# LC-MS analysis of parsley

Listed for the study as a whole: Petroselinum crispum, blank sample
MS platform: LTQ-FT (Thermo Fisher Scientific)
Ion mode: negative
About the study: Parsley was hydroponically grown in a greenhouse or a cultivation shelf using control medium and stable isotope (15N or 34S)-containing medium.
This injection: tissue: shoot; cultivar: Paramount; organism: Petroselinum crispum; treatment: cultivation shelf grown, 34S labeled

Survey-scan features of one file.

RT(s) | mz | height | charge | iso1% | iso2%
1482 | 297.1190 | 4.2e4 | 1 | 10 | -
1485 | 538.1082 | 3.1e4 | 1 | 21 | -
1487 | 415.1456 | 6.9e4 | 1 | 13 | -
1489 | 473.1875 | 9.6e4 | 1 | 15 | -
1489 | 387.0931 | 3.1e4 | 1 | 14 | -
1491 | 501.1827 | 6.1e4 | 1 | 22 | -
1491 | 487.1668 | 4.5e4 | 1 | 25 | -
1491 | 375.1063 | 4.5e4 | 1 | 17 | 39
1491 | 605.2301 | 3.0e4 | 1 | 32 | -
1492 | 457.1562 | 5.2e4 | 1 | 15 | -
1492 | 669.2249 | 4.9e4 | 1 | 28 | -
1492 | 437.1064 | 2.2e4 | - | - | -
1495 | 473.1511 | 1.1e5 | 1 | 18 | -
1495 | 402.1253 | 6.9e4 | 1 | 18 | -
1495 | 1077.4101 | 6.1e4 | 2 | 109 | -
1495 | 732.1775 | 4.0e4 | 1 | 32 | -
1495 | 843.1051 | 3.8e4 | - | - | -
1495 | 562.9560 | 3.5e4 | - | - | -
1495 | 962.2555 | 3.3e4 | - | - | -
1495 | 517.7200 | 3.2e4 | - | - | -
1495 | 614.7451 | 3.1e4 | - | - | -
1495 | 561.1990 | 2.8e4 | - | - | -
1495 | 612.6506 | 2.8e4 | - | - | -
1495 | 1247.4818 | 2.7e4 | 2 | 120 | -
1495 | 750.2112 | 2.7e4 | - | - | -
1495 | 207.0867 | 2.6e4 | - | - | -
1495 | 424.1460 | 2.6e4 | - | - | -
1495 | 747.0940 | 2.3e4 | - | - | -
1495 | 1124.1287 | 2.3e4 | - | - | -
1495 | 748.6495 | 2.3e4 | - | - | -
1495 | 1127.6526 | 2.3e4 | - | - | -
1495 | 673.2256 | 2.1e4 | - | - | -
1496 | 385.1392 | 4.2e4 | 1 | 12 | 72
1496 | 964.8368 | 3.4e4 | - | - | -
1496 | 959.6875 | 2.9e4 | - | - | -
1496 | 967.4324 | 2.8e4 | - | - | -
1496 | 1120.6260 | 2.6e4 | - | - | -
1496 | 207.0875 | 2.3e4 | - | - | -
1496 | 429.1248 | 2.3e4 | - | - | -
1496 | 563.8384 | 2.2e4 | - | - | -
1498 | 469.0965 | 5.3e4 | - | - | -
1498 | 649.2557 | 2.7e4 | 1 | 30 | -
1505 | 635.2403 | 8.0e4 | 1 | 31 | 5
1507 | 421.1350 | 4.7e4 | 1 | 15 | -
1514 | 737.2711 | 2.3e4 | 1 | 29 | -
1518 | 547.1880 | 3.2e4 | 1 | 20 | -
1528 | 693.2450 | 4.1e4 | 1 | 31 | -
1538 | 591.2137 | 3.9e4 | 1 | 24 | 4
1543 | 405.1400 | 3.2e4 | 1 | 17 | -
1545 | 297.1189 | 4.4e4 | 1 | 12 | -
1545 | 562.1190 | 2.5e4 | 1 | 20 | -
1547 | 553.1773 | 2.3e4 | 1 | 24 | -
1550 | 253.0928 | 5.9e4 | - | - | -
1555 | 309.1189 | 4.4e4 | 1 | 12 | -
1557 | 429.1611 | 3.0e4 | 1 | 14 | -
1560 | 385.1349 | 8.1e4 | 1 | 14 | -
1560 | 339.1296 | 4.5e4 | 1 | 13 | -
1562 | 635.2402 | 2.9e4 | 1 | 23 | -
1567 | 591.2137 | 3.3e4 | 1 | 22 | -
1569 | 538.1081 | 3.9e4 | 1 | 15 | -
1571 | 421.1349 | 6.9e4 | 1 | 19 | -
1571 | 253.0929 | 5.3e4 | - | - | -
1575 | 409.1713 | 8.8e4 | 1 | 16 | 2
1580 | 441.1611 | 4.9e4 | 1 | 18 | 3
1580 | 659.2764 | 2.7e4 | 1 | 22 | -
1582 | 591.2138 | 3.8e4 | 1 | 21 | -
1582 | 517.2135 | 2.8e4 | 1 | 20 | -
1582 | 691.2659 | 2.3e4 | 1 | 19 | -
1592 | 309.1189 | 5.7e4 | 1 | 10 | -
1596 | 239.0397 | 7.7e4 | 1 | 8 | -
1599 | 562.1189 | 5.5e4 | 1 | 23 | -
1601 | 517.1772 | 2.2e4 | 1 | 23 | -
1603 | 350.0715 | 4.0e4 | 1 | 14 | -
1603 | 369.0661 | 2.8e4 | 1 | 13 | -
1603 | 324.1298 | 2.3e4 | 1 | 13 | -
1608 | 553.1774 | 4.7e4 | 1 | 23 | -
1608 | 311.1346 | 4.6e4 | 1 | 11 | -
1608 | 507.1719 | 2.5e4 | 1 | 22 | -
1615 | 535.1665 | 6.0e4 | 1 | 23 | -
1615 | 421.1349 | 4.4e4 | 1 | 18 | -
1617 | 441.1611 | 7.7e4 | 1 | 16 | 3
1617 | 461.1299 | 6.0e4 | 1 | 22 | -
1620 | 429.1611 | 9.8e4 | - | - | -
1622 | 327.1295 | 6.2e4 | 1 | 10 | -
1622 | 602.1252 | 3.2e4 | 1 | 21 | -
1622 | 562.1190 | 3.0e4 | 1 | 20 | -
1627 | 641.1473 | 2.5e4 | 1 | 23 | -
1629 | 239.0397 | 2.4e4 | 1 | 10 | -
1632 | 253.0929 | 4.6e4 | - | - | -
1632 | 695.1870 | 4.5e4 | 1 | 23 | 8
1634 | 911.2883 | 1.1e5 | 1 | 36 | 12
1634 | 457.1560 | 6.1e4 | 1 | 19 | -
1634 | 493.1561 | 4.5e4 | - | - | -
1634 | 903.2989 | 2.8e4 | 1 | 30 | -
1634 | 625.1524 | 2.2e4 | - | - | -
1636 | 447.1507 | 3.8e4 | 1 | 22 | -
1636 | 311.1347 | 2.5e4 | - | - | -
1639 | 749.2350 | 1.3e5 | 1 | 27 | 6
1641 | 587.1827 | 8.1e4 | 1 | 23 | 4
1644 | 677.2505 | 4.3e4 | 1 | 31 | 12
1646 | 839.3033 | 2.5e4 | 1 | 33 | 15
1646 | 602.1254 | 2.3e4 | 1 | 24 | -
1649 | 383.1557 | 3.9e4 | 1 | 15 | -
1649 | 501.1825 | 2.3e4 | 1 | 20 | -
1651 | 297.1190 | 4.2e4 | 1 | 12 | -
1651 | 369.1402 | 2.3e4 | 1 | 18 | -
1653 | 469.1198 | 5.8e4 | 1 | 21 | -
1653 | 347.0983 | 3.3e4 | - | - | -
1653 | 539.1980 | 2.2e4 | 1 | 25 | -
1655 | 553.1776 | 2.9e4 | 1 | 20 | -
1655 | 441.1613 | 2.2e4 | 1 | 22 | -
1657 | 421.1351 | 4.0e4 | 1 | 20 | -
1657 | 535.1668 | 3.7e4 | 1 | 25 | -
1659 | 563.1030 | 2.9e4 | 1 | 20 | -
1659 | 549.1661 | 2.7e4 | 1 | 31 | -
1661 | 461.1300 | 5.0e4 | 1 | 20 | -
1661 | 823.2724 | 3.2e4 | 1 | 40 | -
1661 | 542.2456 | 2.5e4 | 1 | 26 | -
1661 | 399.1414 | 2.3e4 | - | - | -
1663 | 597.2037 | 6.6e4 | 1 | 28 | -
1663 | 753.3034 | 4.9e4 | 1 | 37 | -
1663 | 633.2613 | 4.0e4 | 1 | 25 | -
1663 | 825.3238 | 3.2e4 | 1 | 37 | -
1663 | 399.1419 | 2.5e4 | - | - | -
1663 | 399.1576 | 2.2e4 | - | - | -
1665 | 700.2668 | 2.6e4 | 1 | 40 | -
1665 | 760.2094 | 2.6e4 | - | - | -
1668 | 411.1507 | 6.7e4 | 1 | 22 | -
1670 | 493.1562 | 5.3e4 | 1 | 20 | -
1670 | 789.2671 | 4.2e4 | 1 | 37 | -
1670 | 911.2889 | 4.0e4 | 1 | 27 | -
1670 | 749.2355 | 2.9e4 | 1 | 29 | -
1670 | 677.2874 | 2.2e4 | 1 | 25 | -
1672 | 447.1507 | 5.6e4 | 1 | 22 | -
1674 | 435.1144 | 4.1e4 | 1 | 17 | -
1681 | 539.1980 | 2.8e4 | - | - | -
1685 | 843.1052 | 4.5e4 | - | - | -
1685 | 542.2457 | 4.3e4 | 1 | 27 | -
1685 | 964.8374 | 3.5e4 | - | - | -
1685 | 962.2548 | 3.4e4 | - | - | -
1685 | 967.4339 | 2.8e4 | - | - | -
1685 | 563.1031 | 2.7e4 | - | - | -
1685 | 614.1599 | 2.4e4 | - | - | -
1685 | 705.2822 | 2.3e4 | 1 | 41 | -
1685 | 221.1022 | 2.1e4 | - | - | -
1687 | 753.3031 | 1.2e5 | 1 | 32 | 8
1687 | 487.1669 | 1.0e5 | 1 | 19 | -
1687 | 825.3238 | 5.9e4 | 1 | 46 | 13
1687 | 389.1220 | 5.9e4 | 1 | 14 | 44
1687 | 483.1123 | 5.4e4 | 1 | 17 | -
1687 | 587.1829 | 4.8e4 | 1 | 29 | -
1687 | 760.2094 | 4.0e4 | 1 | 34 | -
1687 | 562.9562 | 3.6e4 | - | - | -
1687 | 517.7195 | 3.5e4 | 2 | 45 | -
1687 | 614.7456 | 3.4e4 | - | - | -
1687 | 750.2114 | 3.3e4 | - | - | -
1687 | 549.1663 | 3.2e4 | - | - | -
1687 | 561.1992 | 3.1e4 | - | - | -
1687 | 221.1031 | 3.1e4 | - | - | -
1687 | 1120.6237 | 2.7e4 | - | - | -
1687 | 748.6488 | 2.6e4 | - | - | -
1687 | 747.0931 | 2.6e4 | - | - | -
1687 | 823.2716 | 2.5e4 | 1 | 41 | -
1687 | 1124.1281 | 2.5e4 | - | - | -
1687 | 1122.3739 | 2.4e4 | - | - | -
1687 | 1127.6542 | 2.4e4 | - | - | -
1687 | 555.1334 | 2.3e4 | 1 | 20 | -
1687 | 560.3238 | 2.3e4 | - | - | -
1687 | 563.8392 | 2.3e4 | - | - | -
1687 | 469.1198 | 2.2e4 | - | - | -
1688 | 416.1409 | 1.2e5 | 1 | 19 | -
1688 | 809.3294 | 6.3e4 | 1 | 28 | -
1688 | 253.0930 | 4.5e4 | - | - | -
1688 | 959.6858 | 3.0e4 | - | - | -
1688 | 612.6502 | 2.8e4 | - | - | -
1690 | 597.2036 | 3.0e4 | 1 | 31 | -
1692 | 691.2664 | 8.1e4 | 1 | 26 | -
1692 | 553.1775 | 3.8e4 | 1 | 25 | -
1692 | 429.1614 | 3.8e4 | - | - | -
1692 | 700.2668 | 2.3e4 | 1 | 40 | -
1699 | 347.0983 | 8.0e4 | 1 | 13 | -
1699 | 409.1714 | 6.1e4 | 1 | 20 | -
1701 | 391.1609 | 6.6e4 | 1 | 18 | -
1701 | 435.1143 | 4.0e4 | 1 | 18 | -
1703 | 409.1350 | 3.4e4 | 1 | 19 | -
1708 | 249.0979 | 4.9e4 | - | - | -
1708 | 455.1408 | 4.1e4 | - | - | -
1708 | 455.1770 | 3.2e4 | 1 | 16 | -
1708 | 639.2506 | 2.2e4 | 1 | 29 | -
1710 | 655.2430 | 4.1e4 | - | - | -
1713 | 677.2517 | 1.1e5 | 1 | 27 | -
1713 | 361.1143 | 6.6e4 | 1 | 15 | -
1713 | 749.2368 | 5.6e4 | 1 | 29 | 71
1713 | 345.0829 | 4.8e4 | 1 | 13 | -
1713 | 479.1412 | 3.1e4 | 1 | 19 | -
1715 | 380.1566 | 3.9e4 | - | - | -
1717 | 674.2528 | 1.1e5 | 1 | 28 | 5
1717 | 253.0930 | 5.5e4 | 1 | 10 | -
1717 | 117.4385 | 2.9e4 | - | - | -
1717 | 629.2674 | 2.3e4 | 1 | 22 | -
1720 | 631.2103 | 7.2e4 | 1 | 28 | -
1720 | 919.2375 | 5.2e4 | 1 | 35 | 9
1720 | 640.0955 | 4.6e4 | 1 | 15 | -
1720 | 609.1662 | 4.2e4 | 1 | 22 | -
1720 | 339.0936 | 4.2e4 | 1 | 15 | -
1720 | 935.2003 | 3.8e4 | 1 | 31 | 23
1720 | 635.2050 | 3.2e4 | 1 | 24 | -
1720 | 611.1420 | 2.9e4 | 1 | 28 | -
1720 | 207.0876 | 2.4e4 | - | - | -
1720 | 356.0838 | 2.3e4 | 1 | 10 | -
1722 | 639.2153 | 3.5e4 | 1 | 26 | -
1722 | 749.2738 | 3.0e4 | 1 | 34 | -
1722 | 207.0872 | 2.8e4 | - | - | -
1724 | 471.1724 | 8.4e4 | 1 | 16 | -
1724 | 703.2319 | 3.8e4 | 1 | 23 | -
1729 | 655.2455 | 5.8e4 | 1 | 26 | -
1729 | 774.1522 | 3.8e4 | 1 | 26 | -
1731 | 449.2030 | 2.4e4 | - | - | -
1733 | 429.1616 | 2.2e4 | - | - | -
1738 | 380.1562 | 4.9e4 | 1 | 12 | -
1738 | 309.1191 | 3.2e4 | 1 | 11 | -
1740 | 345.0827 | 5.1e4 | 1 | 14 | -
1742 | 361.1141 | 1.3e5 | 1 | 12 | -
1742 | 603.2146 | 1.2e5 | 1 | 23 | 4
1742 | 299.0773 | 2.2e4 | - | - | -
1745 | 645.2253 | 7.8e4 | 1 | 23 | 7
1745 | 573.2045 | 5.2e4 | 1 | 19 | -
1745 | 919.2369 | 2.2e4 | 1 | 36 | -
1747 | 295.1036 | 9.6e4 | - | - | -
1747 | 625.1395 | 7.9e4 | 1 | 26 | 5
1747 | 789.3050 | 5.7e4 | 1 | 30 | 7
1747 | 253.0930 | 4.9e4 | - | - | -
1747 | 589.2355 | 3.4e4 | 1 | 23 | -
1747 | 640.0952 | 3.4e4 | 1 | 11 | -
1747 | 267.1086 | 2.5e4 | - | - | -
1747 | 935.1989 | 2.3e4 | 1 | 30 | 24
1749 | 697.2932 | 5.3e4 | 1 | 28 | -
1749 | 479.1412 | 4.5e4 | 1 | 15 | -
1749 | 681.2092 | 3.5e4 | 1 | 20 | -
1749 | 724.2312 | 3.1e4 | 1 | 33 | -
1749 | 600.2149 | 3.0e4 | 1 | 22 | -
1749 | 433.1356 | 2.4e4 | 1 | 18 | -
1752 | 353.1455 | 6.8e4 | 1 | 14 | -
1752 | 449.2032 | 2.6e4 | 1 | 29 | -
1765 | 351.1295 | 4.9e4 | 1 | 14 | -
1765 | 455.1769 | 3.2e4 | 1 | 18 | -
1770 | 537.1823 | 9.9e4 | 1 | 27 | 4
1770 | 253.0929 | 4.1e4 | - | - | -
1770 | 491.1769 | 3.2e4 | 1 | 23 | -
1770 | 715.3027 | 2.2e4 | 1 | 32 | -
1772 | 426.1616 | 4.0e4 | 1 | 19 | -
1772 | 497.1875 | 3.5e4 | 1 | 24 | -
1774 | 363.1659 | 6.7e4 | 1 | 16 | -
1774 | 643.2818 | 3.5e4 | 1 | 26 | -
1779 | 795.2930 | 4.9e4 | 1 | 26 | -
1779 | 509.1876 | 3.2e4 | - | - | -
1783 | 279.1084 | 2.2e4 | - | - | -
1786 | 565.1410 | 5.1e4 | 1 | 25 | -
1786 | 494.1151 | 3.0e4 | - | - | -
1788 | 927.3349 | 2.3e4 | 1 | 36 | 15
1794 | 528.2298 | 2.7e4 | 1 | 21 | -
1796 | 279.1085 | 5.8e4 | 1 | 12 | -
1796 | 509.1874 | 4.7e4 | 1 | 23 | -
1796 | 218.1035 | 3.7e4 | 1 | 9 | -
1796 | 437.2139 | 2.8e4 | 1 | 17 | -
1801 | 727.1929 | 8.6e4 | 1 | 31 | 8
1801 | 423.0403 | 3.8e4 | 1 | 16 | -
1801 | 391.1609 | 3.7e4 | 1 | 18 | -
1805 | 343.0868 | 9.1e4 | 1 | 11 | -
1805 | 337.1503 | 2.2e4 | - | - | -
1807 | 775.2130 | 1.2e5 | 1 | 32 | 6
1807 | 711.2350 | 8.0e4 | 1 | 26 | 6
1807 | 565.1409 | 4.8e4 | 1 | 23 | -
1807 | 253.0929 | 3.5e4 | - | - | -
1807 | 494.1150 | 2.8e4 | 1 | 19 | -
1807 | 657.1669 | 2.3e4 | 1 | 26 | -
1812 | 375.1659 | 8.7e4 | 1 | 16 | -
1814 | 507.2083 | 2.9e4 | 1 | 23 | -
1818 | 533.1509 | 7.7e4 | 1 | 23 | 3
1818 | 907.2723 | 2.4e4 | 1 | 43 | -
1822 | 951.2980 | 3.4e4 | 1 | 50 | 15
1822 | 477.1612 | 2.2e4 | 1 | 19 | -
1824 | 395.1920 | 1.2e5 | 1 | 18 | -
1824 | 839.3183 | 3.7e4 | 1 | 44 | 10
1828 | 363.1659 | 2.3e4 | 1 | 16 | -
1828 | 411.1871 | 2.3e4 | 1 | 17 | -
1830 | 523.2034 | 3.9e4 | 1 | 28 | 7
1832 | 775.3239 | 8.2e4 | 1 | 30 | -
1832 | 755.2448 | 2.3e4 | 1 | 33 | -
1832 | 513.1825 | 2.3e4 | - | - | -
1837 | 375.0932 | 5.3e4 | 1 | 21 | -
1837 | 329.0878 | 4.3e4 | 1 | 15 | -
1839 | 843.2767 | 1.2e5 | 1 | 32 | 10
1839 | 301.0564 | 9.3e4 | - | - | -
1839 | 899.3032 | 9.2e4 | 1 | 45 | 14
1839 | 533.1512 | 6.5e4 | 1 | 21 | -
1839 | 253.0929 | 3.6e4 | - | - | -
1839 | 713.2149 | 2.3e4 | 1 | 40 | -
1842 | 823.3436 | 1.1e5 | 1 | 37 | 10
1842 | 457.1927 | 9.7e4 | 1 | 15 | -
1842 | 725.2509 | 3.7e4 | 1 | 45 | -
1842 | 843.3129 | 3.4e4 | 1 | 47 | -
1844 | 477.1615 | 2.1e4 | - | - | -
1850 | 367.1610 | 3.5e4 | 1 | 16 | -
1852 | 707.2981 | 7.1e4 | 1 | 30 | 6
1852 | 495.1122 | 2.3e4 | 1 | 21 | -
1857 | 741.2460 | 1.1e5 | 1 | 34 | 7
1857 | 545.1725 | 4.7e4 | 1 | 29 | -
1857 | 861.2640 | 4.5e4 | 1 | 32 | 10
1857 | 873.2873 | 3.8e4 | 1 | 38 | -
1859 | 648.2142 | 4.3e4 | 1 | 31 | -
1859 | 253.0929 | 3.4e4 | - | - | -
1863 | 427.1819 | 3.4e4 | 1 | 20 | -
1865 | 449.2027 | 3.1e4 | - | - | -
1865 | 359.0983 | 2.5e4 | 1 | 18 | -
1869 | 301.0563 | 9.2e4 | 1 | 12 | -
1869 | 469.1561 | 3.7e4 | 1 | 18 | -
1874 | 439.1455 | 2.8e4 | 1 | 18 | -
1876 | 461.1300 | 4.0e4 | 1 | 20 | -
1878 | 601.1986 | 2.3e4 | 1 | 21 | -
1883 | 615.2137 | 3.5e4 | 1 | 24 | 5
1887 | 621.1666 | 1.1e5 | 1 | 25 | 4
1887 | 391.1244 | 2.8e4 | 1 | 14 | -
1890 | 437.1298 | 9.0e4 | 1 | 17 | -
1890 | 409.1713 | 4.3e4 | 1 | 18 | -
1890 | 403.1245 | 2.3e4 | 1 | 16 | -
1892 | 505.1563 | 2.5e4 | 1 | 21 | -
1899 | 393.1765 | 6.9e4 | - | - | -
1899 | 351.1295 | 4.0e4 | - | - | -
1899 | 253.0929 | 3.3e4 | - | - | -
1899 | 509.2239 | 2.4e4 | 1 | 23 | -
1899 | 563.1251 | 2.1e4 | 1 | 23 | -
1901 | 615.2139 | 2.8e4 | 1 | 22 | -
1904 | 523.2032 | 5.2e4 | 1 | 19 | -
1904 | 475.1093 | 3.9e4 | 1 | 20 | -
1904 | 653.2659 | 3.4e4 | 1 | 28 | -
1909 | 411.1506 | 1.1e5 | 1 | 18 | 2
1909 | 469.1557 | 3.7e4 | 1 | 24 | -
1909 | 253.0929 | 3.1e4 | - | - | -
1909 | 365.1452 | 2.9e4 | 1 | 13 | -
1911 | 627.1563 | 1.2e5 | 1 | 29 | -
1911 | 377.1817 | 3.3e4 | 1 | 19 | -
1913 | 449.1664 | 4.5e4 | 1 | 20 | -
1913 | 507.2083 | 4.4e4 | 1 | 22 | -
1913 | 501.2190 | 2.4e4 | 1 | 19 | -
1920 | 478.2056 | 2.2e4 | 1 | 32 | -
1922 | 451.1821 | 3.5e4 | 1 | 27 | -
1922 | 408.1511 | 2.6e4 | 1 | 20 | -
1928 | 405.1037 | 1.0e5 | - | - | -
1928 | 359.0983 | 9.5e4 | 1 | 14 | -
1931 | 253.0929 | 3.2e4 | - | - | -
1933 | 569.2087 | 5.9e4 | 1 | 23 | 4
1937 | 501.1249 | 1.2e5 | 1 | 20 | 3
1937 | 405.1400 | 5.4e4 | - | - | -
1944 | 609.1460 | 3.5e4 | 1 | 29 | -
1944 | 541.1409 | 2.2e4 | 1 | 51 | -
1949 | 457.1925 | 9.7e4 | 1 | 17 | -
1951 | 469.1925 | 1.1e5 | 1 | 18 | 3
1954 | 405.1401 | 8.9e4 | 1 | 16 | -
1954 | 411.1271 | 4.4e4 | 1 | 16 | -
1956 | 263.1133 | 5.1e4 | - | - | -
1956 | 719.2979 | 2.2e4 | 1 | 35 | -
1958 | 667.2455 | 1.0e5 | 1 | 28 | -
1958 | 847.3096 | 2.3e4 | - | - | -
1958 | 599.1984 | 2.2e4 | 1 | 26 | -
1961 | 777.3040 | 2.8e4 | 1 | 29 | -
1963 | 413.1667 | 1.2e5 | 1 | 14 | -
1963 | 719.2383 | 7.1e4 | 1 | 22 | 5
1966 | 309.1192 | 1.1e5 | 1 | 12 | -
1966 | 727.2670 | 1.0e5 | 1 | 30 | -
1966 | 653.1704 | 5.4e4 | 1 | 20 | -
1966 | 653.2665 | 4.8e4 | 1 | 31 | -
1966 | 479.1773 | 4.6e4 | 1 | 24 | -
1966 | 831.3148 | 4.4e4 | 1 | 30 | 17
1966 | 367.1611 | 3.2e4 | 1 | 12 | -
1966 | 353.1091 | 2.8e4 | 1 | 21 | -
1966 | 757.2778 | 2.7e4 | 1 | 35 | -
1966 | 668.1264 | 2.2e4 | - | - | -
1968 | 787.3249 | 1.2e5 | 1 | 36 | 7
1968 | 465.1616 | 4.2e4 | 1 | 15 | -
1970 | 370.0992 | 2.8e4 | - | - | -
1973 | 393.1767 | 7.0e4 | 1 | 22 | -
1973 | 377.1455 | 2.2e4 | 1 | 17 | -
1977 | 655.2821 | 1.2e5 | 1 | 28 | -
1977 | 809.2840 | 2.7e4 | 1 | 31 | -
1981 | 253.0930 | 3.5e4 | - | - | -
1983 | 645.2252 | 1.3e5 | 1 | 25 | -
1983 | 607.2246 | 7.7e4 | 1 | 28 | 7
1986 | 789.3405 | 8.6e4 | 1 | 35 | 9
1986 | 669.2619 | 2.7e4 | 1 | 36 | -
1986 | 621.2041 | 2.5e4 | 1 | 27 | -
1988 | 753.2464 | 5.1e4 | 1 | 28 | 10
1988 | 631.2824 | 4.1e4 | 1 | 21 | -
1988 | 623.1832 | 3.4e4 | 1 | 27 | -
1988 | 447.1146 | 3.3e4 | 1 | 21 | -
1988 | 857.3672 | 2.6e4 | - | - | -
1988 | 393.1557 | 2.4e4 | 1 | 22 | -
1990 | 315.0721 | 6.8e4 | 1 | 15 | -
1992 | 595.2609 | 3.4e4 | 1 | 32 | -
1992 | 369.1766 | 2.2e4 | - | - | -
